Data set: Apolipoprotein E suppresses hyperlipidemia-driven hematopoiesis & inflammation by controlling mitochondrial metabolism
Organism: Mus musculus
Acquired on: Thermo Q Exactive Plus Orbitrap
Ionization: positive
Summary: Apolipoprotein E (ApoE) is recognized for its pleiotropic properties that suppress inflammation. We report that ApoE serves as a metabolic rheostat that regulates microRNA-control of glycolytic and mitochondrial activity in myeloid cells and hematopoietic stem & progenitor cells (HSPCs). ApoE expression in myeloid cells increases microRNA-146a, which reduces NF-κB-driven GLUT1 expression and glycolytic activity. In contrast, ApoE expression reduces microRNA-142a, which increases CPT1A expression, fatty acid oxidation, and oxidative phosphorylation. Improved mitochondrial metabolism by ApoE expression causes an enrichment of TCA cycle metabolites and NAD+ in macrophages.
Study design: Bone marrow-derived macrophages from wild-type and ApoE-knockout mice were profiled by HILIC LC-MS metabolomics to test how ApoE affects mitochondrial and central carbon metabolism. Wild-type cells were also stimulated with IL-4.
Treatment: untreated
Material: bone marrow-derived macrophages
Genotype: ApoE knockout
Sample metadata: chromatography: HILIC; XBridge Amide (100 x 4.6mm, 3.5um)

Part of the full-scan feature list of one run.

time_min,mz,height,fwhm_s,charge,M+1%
12.49,335.0735,1.9e5,10,-,-
12.49,398.8108,1.8e5,12,-,-
12.49,735.1024,1.7e5,9,-,-
12.49,144.9344,1.4e5,17,-,-
12.49,346.0404,8.9e4,9,-,-
12.49,855.0505,8.3e4,5,-,-
12.49,112.0505,6.3e4,12,-,-
12.49,518.7607,3.4e4,9,-,-
12.49,160.1161,3.3e4,23,-,-
12.52,224.9916,3.9e5,16,-,-
12.52,199.9390,3.1e5,17,-,-
12.52,204.0866,1.9e5,12,-,-
12.52,292.1027,1.6e5,7,-,-
12.52,257.0419,1.6e5,19,-,-
12.52,303.9142,1.6e5,14,-,-
12.52,274.0921,1.4e5,9,-,-
12.52,239.0315,1.3e5,14,-,-
12.52,297.0345,1.1e5,12,-,-
12.52,280.8584,8.7e4,12,-,-
12.52,274.9594,5.3e4,10,-,-
12.52,502.7867,4.7e4,10,-,-
12.52,347.3343,4.6e4,24,-,-
12.52,513.8051,3.2e4,7,-,-
12.55,153.9571,3.9e5,10,-,-
12.55,487.9203,1.6e5,10,-,-
12.55,602.9139,1.3e5,9,-,-
12.55,256.8800,1.0e5,12,-,-
12.55,139.9789,8.9e4,10,-,-
12.55,388.2539,6.2e4,21,-,-
12.55,722.8625,5.9e4,7,-,-
12.55,393.8556,5.8e4,10,-,-
12.55,202.9972,4.0e4,7,-,-
12.55,188.9577,3.8e4,9,-,-
12.58,278.8618,6.5e5,16,-,-
12.58,235.9505,4.5e5,10,-,-
12.58,230.9951,3.8e5,10,-,-
12.58,179.0097,3.7e5,10,-,-
12.58,367.9707,3.6e5,9,-,-
12.58,273.9064,3.2e5,12,-,-
12.58,372.9261,3.0e5,10,-,-
12.58,482.9647,2.4e5,9,-,-
12.58,363.0153,2.3e5,9,-,-
12.58,240.9059,2.2e5,14,-,-
12.58,254.9730,2.0e5,10,-,-
12.58,377.8814,1.7e5,12,-,-
12.58,597.9584,1.6e5,9,-,-
12.58,174.8865,1.6e5,17,-,-
12.58,268.9510,1.5e5,10,-,-
12.58,259.9284,1.4e5,12,-,-
12.58,478.0093,1.2e5,7,-,-
12.58,250.0175,1.1e5,9,-,-
12.58,264.8837,1.1e5,12,-,-
12.58,492.8757,9.8e4,9,-,-
12.58,135.0235,9.8e4,9,-,-
12.58,244.0237,9.3e4,14,-,-
12.58,256.1755,8.0e4,16,-,-
12.58,717.9067,7.8e4,7,-,-
12.58,292.9420,7.7e4,9,-,-
12.58,607.8692,7.6e4,9,-,-
12.58,251.9245,7.1e4,9,-,-
12.58,388.9000,7.0e4,9,-,-
12.58,180.0879,7.0e4,10,-,-
12.58,120.9567,6.7e4,9,-,-
12.58,355.8994,5.4e4,9,-,-
12.58,136.9305,5.1e4,9,-,-
12.58,212.1491,5.1e4,14,-,-
12.58,275.9033,4.6e4,9,-,-
12.58,333.9683,4.3e4,7,-,-
12.58,174.1490,4.2e4,17,-,-
12.58,237.9462,4.1e4,7,-,-
12.58,612.8238,4.1e4,9,-,-
12.60,260.0013,1.9e5,14,-,-
12.60,294.8355,1.0e5,14,-,-
12.60,302.0634,8.5e4,14,-,-
12.60,160.9109,8.2e4,14,-,-
12.60,218.9746,7.6e4,16,-,-
12.60,344.2277,7.4e4,19,-,-
12.60,281.9327,6.5e4,16,-,-
12.60,190.9572,3.7e4,9,-,-
12.60,143.0815,3.6e4,28,-,-
12.60,160.9083,3.2e4,14,-,-
12.63,312.1552,1.2e5,16,-,-
12.63,432.2801,4.2e4,12,-,-
12.63,244.1908,3.3e4,10,-,-
12.63,275.0946,3.2e4,9,-,-
12.66,290.0204,7.8e5,7,-,-
12.66,280.1390,5.3e5,7,-,-
12.66,331.9922,3.8e5,7,-,-
12.66,291.1187,3.4e5,17,-,-
12.66,369.9480,3.2e5,9,-,-
12.66,310.1133,3.1e5,17,-,-
12.66,234.0971,2.7e5,7,-,-
12.66,294.1546,2.5e5,7,-,-
12.66,473.9234,2.4e5,9,-,-
12.66,190.1074,2.3e5,7,-,-
12.66,243.1339,1.5e5,16,-,-
12.66,247.0925,1.4e5,7,-,-
12.66,252.1442,1.4e5,17,-,-
12.66,273.1082,1.2e5,16,-,-
12.66,266.1055,1.2e5,19,-,-
12.66,248.0877,1.1e5,12,-,-
12.66,489.8976,1.1e5,9,-,-
12.66,364.1418,9.6e4,10,-,-
12.66,328.1389,8.7e4,5,-,-
12.66,308.0909,8.6e4,22,-,-
12.66,284.0799,7.8e4,10,-,-
12.66,428.1760,7.3e4,9,-,-
12.66,381.1686,6.2e4,15,-,-
12.66,84.0573,5.5e4,28,-,-
12.66,308.1158,5.0e4,22,-,-
12.66,189.0578,4.9e4,17,-,-
12.66,355.9696,4.9e4,7,-,-
12.66,185.0919,3.9e4,169,-,-
12.66,188.0547,3.7e4,16,-,-
12.66,142.0863,3.6e4,129,-,-
12.66,393.2854,3.4e4,29,-,-
12.69,130.0499,9.4e5,9,-,-
12.69,445.0605,8.4e5,8,1,8
12.69,258.1102,8.4e5,9,-,-
12.69,252.1078,7.6e5,9,-,-
12.69,397.1449,5.5e5,8,1,22
12.69,213.0403,4.6e5,12,-,-
12.69,447.0673,3.9e5,10,1,11
12.69,120.0656,3.7e5,21,-,-
12.69,565.0096,2.3e5,7,-,-
12.69,275.0516,2.2e5,10,-,-
12.69,231.9884,2.1e5,10,-,-
12.69,375.9557,1.9e5,10,-,-
12.69,278.1055,1.9e5,7,-,-
12.69,191.0663,1.7e5,10,-,-
12.69,238.0920,1.6e5,10,-,-
12.69,220.0813,1.5e5,10,-,-
12.69,195.0168,1.3e5,10,-,-
12.69,133.0738,1.0e5,5,-,-
12.69,192.0396,9.8e4,10,-,-
12.69,295.1319,8.7e4,10,-,-
12.69,461.0352,8.3e4,8,-,-
12.69,190.1436,8.1e4,24,-,-
12.69,194.0322,7.5e4,10,-,-
12.69,194.1025,7.1e4,9,-,-
12.69,439.1557,7.0e4,12,-,-
12.69,139.0502,5.3e4,19,-,-
12.69,196.0733,5.1e4,21,-,-
12.69,251.1852,4.7e4,29,-,-
12.69,198.0526,4.6e4,21,-,-
12.69,374.3622,3.5e4,16,-,-
12.69,134.1175,3.0e4,16,-,-
12.72,136.0482,3.2e5,10,-,-
12.72,395.1954,2.0e5,8,-,-
12.72,375.0979,1.8e5,5,-,-
12.72,170.0924,1.7e5,7,-,-
12.72,422.1950,1.7e5,10,-,-
12.72,212.0514,1.7e5,14,-,-
12.72,301.1869,1.7e5,8,-,-
12.72,430.1614,1.2e5,7,-,-
12.72,324.1581,1.1e5,10,-,-
12.72,402.0975,8.2e4,7,-,-
12.72,391.9298,7.9e4,7,-,-
12.72,235.0218,7.4e4,10,-,-
12.72,469.0490,6.9e4,8,-,-
12.72,234.0372,6.7e4,7,-,-
12.72,193.1182,6.4e4,19,-,-
12.72,419.1270,6.3e4,12,-,-
12.72,291.0166,6.1e4,8,-,-
12.72,165.1135,5.5e4,209,-,-
12.72,316.0815,5.1e4,7,-,-
12.72,187.0576,4.6e4,24,-,-
12.72,135.0665,4.5e4,54,-,-
12.72,296.1160,4.2e4,14,-,-
12.72,213.1232,3.4e4,142,-,-
12.75,247.1665,8.5e5,204,1,11
12.75,256.0069,7.5e5,10,-,-
12.75,253.9703,4.1e5,10,-,-
12.75,359.1241,3.5e5,8,-,-
12.75,277.9885,1.6e5,8,-,-
12.75,386.1238,1.5e5,10,-,-
12.75,467.0425,1.4e5,8,-,-
12.75,367.0774,1.1e5,9,-,-
12.75,338.0095,9.0e4,9,-,-
12.75,221.0032,8.0e4,8,-,-
12.75,397.9377,7.0e4,8,-,-
12.75,259.9782,6.4e4,9,-,-
12.75,271.9808,6.4e4,7,-,-
12.75,102.0743,5.4e4,194,-,-
12.75,262.8972,4.5e4,14,-,-
12.75,271.2379,4.2e4,10,-,-
12.75,169.0971,4.0e4,167,-,-
12.78,228.0218,1.1e5,29,-,-
12.78,313.9654,7.9e4,9,-,-
12.78,326.1080,7.5e4,12,-,-
12.78,389.0593,5.9e4,9,-,-
12.78,104.9886,5.8e4,22,-,-
12.80,584.0883,5.2e5,12,1,19
12.80,351.0013,1.4e5,26,-,-
12.80,405.0088,9.1e4,14,-,-
12.80,611.0247,7.5e4,14,-,-
12.80,134.9665,4.7e4,19,-,-
12.80,250.1777,3.6e4,127,-,-
12.80,164.0292,3.0e4,29,-,-
12.83,200.0059,4.2e5,16,-,-
